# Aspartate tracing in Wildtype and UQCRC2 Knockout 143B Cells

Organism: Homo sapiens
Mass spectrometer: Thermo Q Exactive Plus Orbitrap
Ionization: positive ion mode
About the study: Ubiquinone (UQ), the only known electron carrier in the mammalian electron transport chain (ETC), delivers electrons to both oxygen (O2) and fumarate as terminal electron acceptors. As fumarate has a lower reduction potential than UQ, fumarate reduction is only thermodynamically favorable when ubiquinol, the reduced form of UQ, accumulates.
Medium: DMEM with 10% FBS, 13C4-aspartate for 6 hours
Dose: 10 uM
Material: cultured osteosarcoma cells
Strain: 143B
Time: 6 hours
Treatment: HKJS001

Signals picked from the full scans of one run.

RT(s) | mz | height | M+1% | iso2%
258 | 759.220 | 4.4e4 | - | -
258 | 191.085 | 4.3e4 | - | -
258 | 267.143 | 4.0e4 | - | -
259 | 158.081 | 5.6e4 | - | -
259 | 271.226 | 4.5e4 | - | -
259 | 212.164 | 3.7e4 | - | -
259 | 440.357 | 3.1e4 | - | -
261 | 229.235 | 5.6e4 | - | -
261 | 708.509 | 3.7e4 | - | -
261 | 140.070 | 3.6e4 | - | -
261 | 203.102 | 3.6e4 | - | -
261 | 125.096 | 3.3e4 | - | -
262 | 260.160 | 4.2e4 | - | -
262 | 223.169 | 3.8e4 | - | -
264 | 213.138 | 2.0e5 | - | -
264 | 129.139 | 1.4e5 | - | -
264 | 212.105 | 9.4e4 | - | -
264 | 137.107 | 5.5e4 | - | -
264 | 122.097 | 4.7e4 | - | -
264 | 159.157 | 3.9e4 | - | -
264 | 104.037 | 3.6e4 | - | -
265 | 220.097 | 7.1e4 | - | -
265 | 396.331 | 4.1e4 | - | -
265 | 200.237 | 4.0e4 | - | -
265 | 115.112 | 3.5e4 | - | -
265 | 173.165 | 3.3e4 | - | -
267 | 163.075 | 8.4e4 | - | -
267 | 192.986 | 6.3e4 | - | -
267 | 212.109 | 3.8e4 | - | -
268 | 239.981 | 6.1e4 | - | -
268 | 134.117 | 3.6e4 | - | -
268 | 298.095 | 3.4e4 | - | -
268 | 183.149 | 3.4e4 | - | -
268 | 227.164 | 3.2e4 | - | -
270 | 178.122 | 1.7e5 | - | -
270 | 220.098 | 1.3e5 | - | -
270 | 220.092 | 6.6e4 | - | -
270 | 257.149 | 5.6e4 | - | -
270 | 323.095 | 5.5e4 | - | -
270 | 187.107 | 5.0e4 | - | -
